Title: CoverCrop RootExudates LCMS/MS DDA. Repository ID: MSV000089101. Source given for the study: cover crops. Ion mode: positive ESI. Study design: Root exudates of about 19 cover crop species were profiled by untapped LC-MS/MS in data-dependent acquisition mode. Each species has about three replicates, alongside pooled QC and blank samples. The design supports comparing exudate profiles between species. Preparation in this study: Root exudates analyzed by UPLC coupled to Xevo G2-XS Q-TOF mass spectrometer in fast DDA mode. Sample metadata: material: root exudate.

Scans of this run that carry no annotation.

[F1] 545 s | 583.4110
101.062;0.536
228.171;0.500
299.199;1.000
299.213;0.427
313.268;0.386
314.275;0.661
327.183;0.284
327.194;0.298
327.204;0.325
340.284;0.344
345.204;0.723
368.317;0.555
464.379;0.387
566.409;0.248

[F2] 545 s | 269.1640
81.072;0.286
93.072;0.251
95.088;0.265
107.085;0.232
123.115;0.261
135.122;0.266
157.105;0.184
171.104;1.000
171.115;0.310
186.089;0.273
200.106;0.191
214.132;0.216
228.139;0.326
252.175;0.388

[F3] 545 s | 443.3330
112.054;0.042
160.073;0.057
177.099;0.119
322.306;0.041
324.329;0.180
368.317;1.000
369.310;0.055
369.321;0.173
443.334;0.036

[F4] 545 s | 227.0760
91.056;0.406
128.064;0.737
129.071;0.941
142.075;0.254
143.086;1.000
155.086;0.254
157.064;0.187
158.079;0.291
165.072;0.432
166.078;0.481
171.079;0.216
171.120;0.708
181.104;0.279
199.128;0.197

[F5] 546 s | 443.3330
160.070;0.061
177.098;0.094
192.947;0.042
324.329;0.723
325.323;0.077
325.341;0.114
361.141;0.053
368.318;1.000
369.317;0.107
369.332;0.047

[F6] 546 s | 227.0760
91.052;0.241
91.059;0.172
128.059;0.274
128.066;0.363
129.070;1.000
141.070;0.140
142.076;0.190
143.085;0.968
157.105;0.175
158.073;0.265
165.069;0.276
166.077;0.281
171.082;0.330
171.117;0.592

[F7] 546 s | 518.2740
271.139;0.230
303.156;0.447
303.166;0.182
317.178;0.931
318.178;0.190
331.152;0.428
349.195;0.325
349.211;0.264
363.180;0.232
377.193;1.000
377.207;0.632
378.198;0.316
381.230;0.342
409.224;0.216

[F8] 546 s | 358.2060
88.041;0.291
113.137;0.164
158.113;0.127
195.188;0.193
228.097;0.111
286.142;0.111
286.899;0.108
298.275;0.352
302.170;1.000
303.191;0.132
312.286;0.147
312.294;0.373
313.292;0.123
317.189;0.279

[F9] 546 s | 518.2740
271.136;0.240
289.183;0.252
303.166;0.376
317.174;0.661
331.146;0.148
331.165;0.116
345.167;0.116
349.195;0.263
349.211;0.261
363.182;0.159
377.183;0.203
377.199;1.000
378.198;0.142
409.218;0.132

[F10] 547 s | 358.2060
88.042;1.000
98.099;0.245
134.050;0.217
153.094;0.217
170.167;0.203
249.134;0.499
287.884;0.288
298.265;0.382
298.281;0.618
302.173;0.510
312.278;0.552
312.298;0.627
317.182;0.231
317.201;0.255

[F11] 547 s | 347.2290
93.070;0.083
105.071;0.271
135.078;0.806
135.086;1.000
145.102;0.114
149.094;0.220
166.056;0.097
177.133;0.113
191.142;0.094
191.149;0.133
191.158;0.112
291.191;0.137
292.207;0.096
302.261;0.078

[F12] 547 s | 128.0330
76.034;0.052
77.037;0.114
78.047;0.305
79.051;0.065
102.048;1.000
103.048;0.140
126.047;0.172
126.058;0.082

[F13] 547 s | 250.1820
81.075;0.219
107.085;0.286
121.100;0.248
128.072;0.158
163.154;0.166
165.076;0.288
180.096;0.216
193.101;0.147
195.113;0.316
207.108;0.176
208.126;0.335
208.142;0.155
221.120;1.000
235.122;0.311

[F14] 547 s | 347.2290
95.092;0.061
105.061;0.049
105.073;0.077
121.104;0.048
123.081;0.075
133.106;0.055
135.082;1.000
145.099;0.071
149.098;0.187
161.094;0.059
177.130;0.051
191.146;0.067
291.203;0.155
305.202;0.053

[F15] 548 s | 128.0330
78.044;0.084
78.049;0.152
78.054;0.037
82.068;0.055
101.040;0.082
102.047;1.000
103.051;0.057
126.043;0.122
126.051;0.054

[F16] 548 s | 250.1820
91.055;0.196
119.091;0.158
121.101;0.235
165.071;0.253
173.139;0.178
179.088;0.160
193.099;0.159
193.107;0.208
203.098;0.272
208.117;0.209
220.087;0.150
221.122;1.000
222.120;0.212
236.120;0.269

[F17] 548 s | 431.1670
153.062;0.158
171.071;0.190
207.064;0.174
236.102;0.190
249.145;0.329
249.156;0.170
258.217;0.209
272.197;0.405
277.139;0.186
293.168;0.329
301.156;0.180
319.077;1.000
319.088;0.415
320.086;0.588

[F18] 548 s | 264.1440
69.044;0.097
121.106;0.108
126.092;0.118
145.109;0.130
163.154;0.116
220.114;0.099
221.119;0.414
222.131;1.000
223.122;0.114
231.119;0.093
234.129;0.128
235.130;0.559
236.138;0.284
248.146;0.092

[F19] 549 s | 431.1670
171.064;0.379
189.019;0.145
217.129;0.065
249.149;0.070
249.164;0.073
257.078;0.085
277.140;0.133
277.153;0.067
281.163;0.093
302.146;0.065
319.081;1.000
320.094;0.107
369.198;0.379
413.201;0.079

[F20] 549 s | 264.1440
83.049;0.127
107.081;0.178
145.102;0.151
176.157;0.166
208.110;0.124
221.115;0.245
221.125;0.338
222.129;0.926
223.983;0.151
235.138;1.000
236.129;0.133
236.146;0.139
249.156;0.160
250.158;0.189

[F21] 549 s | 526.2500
110.033;0.380
123.040;0.185
123.046;0.088
138.062;0.127
138.069;0.160
144.077;0.065
210.085;1.000
211.090;0.432
238.118;0.067
238.127;0.068
309.138;0.130
310.135;0.151
311.152;0.209
312.155;0.276

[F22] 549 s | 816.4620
152.158;0.009
156.078;0.042
207.065;0.010
230.057;0.015
267.723;0.009
369.880;0.011
376.152;0.025
441.313;0.013
521.232;0.011
602.129;0.009
647.299;0.015
681.733;0.009
798.442;0.018
816.468;1.000

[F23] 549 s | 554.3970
103.063;0.107
154.087;0.095
162.099;0.083
235.145;0.108
235.158;0.484
236.166;1.000
237.167;0.125
238.176;0.101
255.105;0.101
327.217;0.120
371.200;0.140
435.256;0.093
513.262;0.136
536.407;0.211

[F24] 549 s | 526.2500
110.031;0.121
110.038;0.209
123.043;0.198
138.063;0.106
138.073;0.067
210.087;1.000
211.090;0.523
238.116;0.057
239.117;0.071
309.136;0.224
310.132;0.096
311.175;0.063
312.154;0.154
426.216;0.128

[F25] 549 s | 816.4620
156.071;0.014
156.081;0.085
295.135;0.029
329.156;0.017
376.154;0.031
404.134;0.011
413.276;0.013
487.224;0.015
493.225;0.016
627.209;0.013
642.206;0.023
729.230;0.029
734.334;0.015
816.468;1.000

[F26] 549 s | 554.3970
136.074;0.150
234.155;0.219
235.155;0.489
236.162;0.835
236.173;1.000
237.172;0.343
255.102;0.197
256.106;0.162
355.780;0.225
414.262;0.177
511.459;0.221
514.278;0.189
536.402;0.308
537.414;0.264

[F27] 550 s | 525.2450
110.034;0.123
110.040;0.035
123.042;0.069
138.066;0.046
210.087;1.000
211.092;0.051
309.131;0.142
311.147;0.175

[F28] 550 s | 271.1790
69.071;0.476
81.071;0.402
83.087;0.442
95.095;0.348
109.104;1.000
109.108;0.386
119.056;0.283
123.118;0.340
137.135;0.300
139.157;0.340
148.090;0.289
187.098;0.323
214.123;0.318
257.185;0.323

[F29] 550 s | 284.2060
159.120;0.054
185.120;1.000
198.117;0.053
198.131;0.062
211.052;0.058
212.139;0.077
213.152;0.091
228.176;0.057
239.090;0.189
253.112;0.069
266.184;0.057
266.198;0.051
268.120;0.057
268.131;0.064

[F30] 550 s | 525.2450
110.035;0.129
123.042;0.095
138.067;0.071
210.087;1.000
211.092;0.056
309.133;0.148
311.148;0.153

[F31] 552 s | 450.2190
105.033;0.459
105.076;0.595
109.068;0.662
161.125;0.541
210.219;0.527
224.199;1.000
262.222;0.635
304.258;0.514
335.211;0.514
354.199;0.459
368.263;0.622
369.163;0.730
390.209;0.473
391.206;0.554

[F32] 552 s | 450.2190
135.093;0.263
142.025;0.534
146.971;0.271
190.140;0.254
191.155;0.457
219.172;0.381
238.078;0.330
243.144;0.322
294.166;0.254
368.262;0.585
369.152;0.810
369.162;0.510
410.220;1.000
415.352;0.457

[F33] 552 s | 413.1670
137.104;0.103
187.156;0.112
204.984;0.086
209.088;0.184
226.161;0.129
261.757;0.098
292.176;0.094
304.168;0.148
320.205;1.000
369.282;0.122
372.193;0.178
373.243;0.222
373.262;0.155
398.211;0.134

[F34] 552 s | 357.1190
117.075;0.197
149.102;0.228
165.059;0.198
173.134;0.211
191.143;1.000
201.121;0.169
201.129;0.156
219.134;0.456
219.148;0.291
233.131;0.186
260.279;0.152
279.163;0.173
317.191;0.326
339.199;0.177

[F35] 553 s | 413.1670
110.038;0.241
149.036;0.259
180.114;0.379
196.079;0.217
273.112;0.235
278.251;0.235
285.264;0.217
305.136;0.398
320.203;1.000
320.213;0.313
355.187;0.253
372.158;0.451
373.170;0.283
395.197;0.283

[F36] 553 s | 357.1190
107.084;0.238
135.116;0.136
147.126;0.136
163.119;0.147
163.145;0.155
168.095;0.141
173.133;0.169
191.139;0.199
191.146;0.691
215.113;0.147
219.139;1.000
241.136;0.128
251.165;0.125
317.197;0.358

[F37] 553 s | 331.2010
71.049;1.000
91.062;0.245
95.093;0.581
113.062;0.618
119.086;0.300
160.096;0.464
176.128;0.254
202.986;0.227
208.078;0.245
209.104;0.491
238.173;0.273
258.142;0.264
286.257;0.409
313.208;0.254

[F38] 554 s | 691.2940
357.150;1.000
358.157;0.073

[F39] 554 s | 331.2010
71.048;0.374
71.053;1.000
91.063;0.455
113.061;0.837
114.056;0.350
141.072;0.265
181.108;0.381
219.199;0.328
225.123;0.381
240.278;0.307
271.137;0.275
285.059;0.265
286.051;0.350
286.230;0.318

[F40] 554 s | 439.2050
357.148;1.000
358.154;0.142

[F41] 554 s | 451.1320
99.091;0.762
119.094;1.000
138.134;0.460
236.159;0.556
302.175;0.635
304.233;0.444
309.176;0.587
359.310;0.444
369.156;0.746
369.182;0.556
389.347;0.936
409.254;0.556
433.264;0.667
434.213;0.460

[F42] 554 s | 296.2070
95.087;0.273
138.110;0.241
149.103;0.292
172.085;0.269
195.116;0.392
223.120;0.273
224.142;0.510
227.156;0.392
246.234;0.237
265.101;0.420
265.113;1.000
279.212;0.264
280.127;0.651
296.205;0.269

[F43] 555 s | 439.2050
357.148;1.000
358.152;0.163

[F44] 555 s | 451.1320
81.070;0.498
114.120;0.498
122.954;0.698
123.052;0.731
132.101;0.615
210.141;0.648
304.130;0.532
318.288;0.648
335.226;1.000
336.236;0.631
353.193;0.498
370.178;0.482
373.270;0.548
395.159;0.548

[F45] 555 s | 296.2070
93.073;0.424
109.102;0.418
122.104;0.325
167.094;0.463
185.122;0.383
238.164;0.436
239.161;0.366
251.090;0.441
251.142;0.665
264.101;0.383
265.112;1.000
278.186;0.394
280.124;0.495
280.138;0.330

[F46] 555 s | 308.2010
109.072;0.385
166.082;0.250
193.104;0.256
207.081;0.824
216.097;0.348
221.134;0.618
221.146;0.500
224.142;0.293
231.117;0.504
249.124;1.000
249.135;0.569
278.194;0.269
290.110;0.293
294.226;0.311

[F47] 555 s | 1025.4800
357.142;0.015
357.153;0.016
537.342;0.010
605.486;0.014
691.305;0.218
692.295;0.040
692.320;0.020
773.067;0.016
877.070;0.018
917.142;0.011
997.730;0.012
1009.055;0.020
1016.027;0.016
1025.469;1.000

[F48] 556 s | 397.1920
357.148;1.000

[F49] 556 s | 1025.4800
133.092;0.022
647.403;0.018
691.309;0.255
692.314;0.060
693.337;0.015
812.978;0.016
818.982;0.019
857.407;0.017
869.792;0.017
921.476;0.028
958.996;0.019
1011.515;0.016
1018.059;0.015
1025.467;1.000

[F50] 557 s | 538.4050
220.185;0.585
363.207;0.576
456.346;1.000

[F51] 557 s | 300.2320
120.054;0.195
143.089;0.259
147.103;0.185
159.073;0.137
186.131;0.238
187.132;0.164
189.155;0.158
199.150;0.137
204.134;0.180
216.047;0.158
227.151;0.243
256.196;0.195
283.200;0.143
300.235;1.000

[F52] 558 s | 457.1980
335.153;0.481
357.141;0.035
376.183;1.000
394.202;0.047
411.225;0.031

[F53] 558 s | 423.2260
173.061;0.097
173.137;0.091
216.114;0.170
216.137;0.170
223.123;0.153
225.117;0.095
341.174;0.186
347.165;0.106
365.184;0.120
367.182;0.345
379.190;0.115
394.212;1.000
395.216;0.257
423.221;0.097

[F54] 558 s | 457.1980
274.919;0.030
335.157;0.922
353.169;0.037
376.182;1.000

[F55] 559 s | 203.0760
105.070;0.392
121.067;0.572
128.062;0.258
133.064;0.261
133.104;0.317
141.070;0.273
142.077;0.726
145.067;1.000
146.069;0.301
146.079;0.448
160.090;0.333
161.097;0.812
170.072;0.555
174.069;0.360

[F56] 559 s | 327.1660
151.073;0.447
151.081;0.388
238.109;0.162
239.158;0.159
241.083;0.334
241.092;0.331
242.099;0.324
243.098;0.470
243.113;0.283
243.137;0.231
253.126;0.353
269.118;0.948
271.138;1.000
286.221;0.233

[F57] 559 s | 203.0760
91.056;0.393
105.070;0.545
119.088;0.354
121.066;0.859
128.063;0.592
129.069;0.325
142.075;0.485
142.086;0.497
145.066;1.000
146.073;0.625
161.097;0.712
170.070;0.387
174.066;0.354
185.098;0.393

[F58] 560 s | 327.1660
105.073;0.300
131.087;0.291
133.063;0.462
151.079;0.477
225.134;0.342
241.086;0.327
242.095;0.361
243.102;0.432
253.110;0.291
253.128;0.377
269.115;1.000
271.135;0.522
286.220;0.432
299.191;0.301

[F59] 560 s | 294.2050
99.042;0.571
107.083;0.849
109.103;1.000
119.087;0.771
121.102;0.850
123.116;0.714
147.125;0.654
175.147;0.593
189.163;0.436
191.184;0.657
211.154;0.436
245.228;0.542
278.117;0.450
278.195;0.493

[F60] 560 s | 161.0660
77.038;0.203
91.053;0.233
103.055;0.428
105.070;0.363
105.075;0.200
115.054;0.191
117.072;0.620
121.066;0.819
128.064;0.515
131.048;0.859
132.054;0.177
133.104;0.301
145.067;1.000
146.072;0.670

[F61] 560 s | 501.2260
109.026;0.359
123.043;0.733
126.057;0.561
145.019;0.421
170.126;0.359
210.085;1.000
231.150;0.382
323.137;0.468
327.239;0.374
389.384;0.749
407.306;0.374
419.119;0.959
482.379;0.343
483.386;0.538

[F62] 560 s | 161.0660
91.051;0.229
91.058;0.430
93.073;0.213
105.071;1.000
106.076;0.265
117.069;0.426
121.066;0.631
127.053;0.263
128.062;0.385
131.049;0.809
131.055;0.344
145.067;0.935
146.075;0.870
147.080;0.240

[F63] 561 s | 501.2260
100.111;0.351
135.084;0.590
205.048;0.388
209.145;0.506
210.085;0.706
210.096;0.955
362.035;0.366
419.117;0.409
420.134;1.000
420.157;0.686
460.365;0.418
465.374;0.358
483.379;0.632
483.398;0.406

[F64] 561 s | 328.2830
71.089;0.278
95.091;0.571
104.072;1.000
161.104;0.492
178.089;0.325
187.145;0.444
187.226;0.397
212.148;0.349
223.116;0.476
246.077;0.389
251.154;0.557
261.187;0.524
282.044;0.309
296.075;0.317

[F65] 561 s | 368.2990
100.109;0.030
112.117;0.057
119.084;0.035
150.105;0.138
156.092;0.053
173.144;0.044
200.147;0.076
244.218;0.032
265.085;0.057
280.228;0.030
295.161;0.045
324.327;1.000
325.333;0.059
350.217;0.068

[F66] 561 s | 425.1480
135.077;0.091
135.088;0.093
164.136;0.079
238.107;0.198
267.117;0.089
267.138;0.154
294.279;0.079
322.309;1.000
322.328;0.336
323.316;0.103
344.168;0.121
357.141;0.098
365.164;0.128
397.335;0.147

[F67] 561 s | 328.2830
58.064;0.637
69.069;0.406
104.073;0.685
128.066;0.594
174.133;0.522
195.115;0.624
195.124;0.679
203.161;0.493
206.033;0.478
209.135;0.536
223.115;1.000
233.139;0.551
251.141;1.000
268.212;0.435

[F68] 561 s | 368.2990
324.329;1.000

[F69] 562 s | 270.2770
71.090;0.463
81.070;0.498
83.086;0.616
95.083;0.435
95.092;1.000
109.101;0.937
123.124;0.363
157.102;0.466
171.110;0.359
185.115;0.541
186.093;0.477
200.121;0.409
228.138;0.477
252.179;0.369

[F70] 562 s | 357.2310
171.113;0.243
317.191;1.000
317.206;0.344

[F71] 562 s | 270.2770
71.086;0.387
79.057;0.383
81.071;0.498
95.081;0.238
95.088;0.644
95.095;0.789
109.105;1.000
123.121;0.338
157.104;0.240
171.105;0.228
182.104;0.329
185.121;0.893
185.129;0.305
186.125;0.329

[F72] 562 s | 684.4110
120.084;0.502
146.059;0.351
186.158;0.194
265.120;0.256
358.316;0.346
359.322;0.275
479.449;0.175
485.335;0.213
503.346;0.921
512.252;0.208
529.801;0.208
587.431;0.218
613.006;0.441
684.417;1.000

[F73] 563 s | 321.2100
109.055;0.704
109.102;0.852
110.072;0.432
157.088;1.000
167.989;0.494
210.141;0.358
211.114;0.346
237.861;0.346
247.101;0.370
248.148;0.457
260.230;0.346
281.191;0.855
305.120;0.407
306.164;0.420

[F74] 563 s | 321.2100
73.017;0.794
95.084;0.391
109.111;0.478
137.062;0.359
174.130;0.380
189.159;0.435
193.104;0.533
209.080;1.000
233.210;0.631
235.157;0.283
250.171;0.478
264.173;0.326
304.174;0.294
305.216;0.631

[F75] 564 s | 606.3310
359.187;0.154
387.185;0.106
391.217;0.605
391.229;0.287
419.207;1.000
419.221;0.418
423.245;0.210
433.228;0.213
433.245;0.122
451.233;0.727
452.237;0.115
465.257;0.104
483.264;0.215
529.312;0.107

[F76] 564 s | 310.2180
175.116;0.127
181.105;0.243
195.110;0.179
195.123;0.228
196.111;0.179
207.114;0.176
209.127;0.153
216.138;0.116
223.117;0.176
224.149;0.142
251.149;1.000
270.323;0.134
274.177;0.168
294.235;0.149

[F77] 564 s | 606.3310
359.191;0.186
363.214;0.139
387.179;0.237
391.213;0.461
419.207;1.000
423.237;0.188
423.254;0.147
433.223;0.256
434.233;0.153
451.236;0.832
452.238;0.303
483.248;0.240
529.299;0.163
543.279;0.138

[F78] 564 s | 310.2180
159.118;0.141
167.092;0.135
176.053;0.145
188.054;0.170
195.115;0.275
195.127;0.195
218.107;0.332
223.120;0.199
223.142;0.139
235.128;0.170
251.144;1.000
251.153;0.305
270.052;0.174
294.141;0.183

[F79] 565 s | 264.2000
107.088;0.258
112.076;0.206
133.117;0.220
182.152;0.928
182.163;0.325
221.120;0.434
222.130;1.000
223.134;0.302
231.115;0.224
235.139;0.866
236.133;0.213
249.058;0.835
249.069;0.822
249.167;0.272

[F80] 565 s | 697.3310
110.039;0.025
210.087;0.244
211.086;0.014
211.097;0.011
309.134;0.018
310.148;0.011
311.150;0.019
409.188;0.048
410.192;0.011
411.196;0.050
412.203;0.019
422.339;0.013
627.390;0.011
697.341;1.000

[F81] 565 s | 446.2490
203.143;0.176
231.138;1.000
259.132;0.171
259.166;0.118
263.165;0.303
277.178;0.513
277.189;0.454
278.185;0.119
291.148;0.116
291.165;0.275
305.177;0.467
309.209;0.241
319.200;0.100
369.221;0.091

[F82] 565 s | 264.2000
109.066;0.287
109.104;0.355
123.118;0.197
135.119;0.277
182.151;1.000
182.161;0.421
207.110;0.520
222.127;0.972
232.115;0.236
235.131;0.681
235.141;0.289
236.142;0.278
249.064;0.778
249.156;0.229

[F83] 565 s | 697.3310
110.034;0.075
210.088;1.000
211.099;0.065
310.145;0.096
310.160;0.037
391.243;0.032
409.156;0.039
409.185;0.139
410.180;0.045
411.185;0.040
411.206;0.106
412.199;0.085
597.279;0.036
598.300;0.055

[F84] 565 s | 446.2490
203.147;0.359
213.132;0.178
231.135;0.989
231.146;1.000
263.167;0.384
277.178;0.561
277.190;0.739
291.160;0.815
292.167;0.194
305.179;0.362
306.188;0.172
309.206;0.200
337.196;0.262
406.255;0.143

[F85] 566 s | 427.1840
95.090;0.736
110.041;0.773
152.108;0.566
153.059;0.698
166.083;0.660
210.095;0.811
212.113;0.528
225.112;0.566
241.198;0.509
271.100;0.528
317.237;0.622
325.166;1.000
382.359;0.528
401.277;0.566

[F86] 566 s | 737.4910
140.073;0.495
180.143;0.344
313.285;0.355
357.155;0.495
368.187;1.000
369.149;0.387
415.204;0.656
419.928;0.441
510.177;0.376
594.412;0.721
597.468;0.516
604.390;0.541
658.813;0.441
703.370;0.463

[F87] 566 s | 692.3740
321.163;0.214
357.148;0.532
357.164;0.616
487.260;0.286
519.258;0.333
520.278;0.243
551.289;1.000
552.282;0.427
583.307;0.435
584.304;0.257
615.341;0.285
643.329;0.637
652.426;0.249
692.381;0.483

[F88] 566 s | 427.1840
105.041;0.500
123.048;0.461
124.060;1.000
131.084;0.397
167.127;0.385
209.100;0.410
218.169;0.679
309.299;0.500
323.201;0.551
325.037;0.372
333.087;0.372
335.177;0.935
409.292;0.500
410.267;0.725

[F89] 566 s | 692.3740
357.145;0.337
357.167;0.301
358.142;0.225
358.155;0.314
519.259;0.626
520.254;0.247
551.282;1.000
551.310;0.537
552.291;0.370
583.311;0.227
593.301;0.201
615.339;0.446
616.344;0.248
643.344;0.325

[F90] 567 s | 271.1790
71.090;0.167
81.071;0.325
93.071;0.156
95.086;1.000
97.101;0.246
109.103;0.646
123.043;0.216
137.134;0.192
145.071;0.180
213.057;0.229
215.072;0.167
225.098;0.213
226.043;0.175
227.071;0.178

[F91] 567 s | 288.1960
105.073;0.773
107.088;0.736
119.081;0.547
164.930;0.621
182.063;0.566
197.015;0.528
203.170;0.509
217.154;0.623
232.172;1.000
242.189;0.528
245.121;0.642
246.093;0.698
259.142;0.491
273.159;0.717
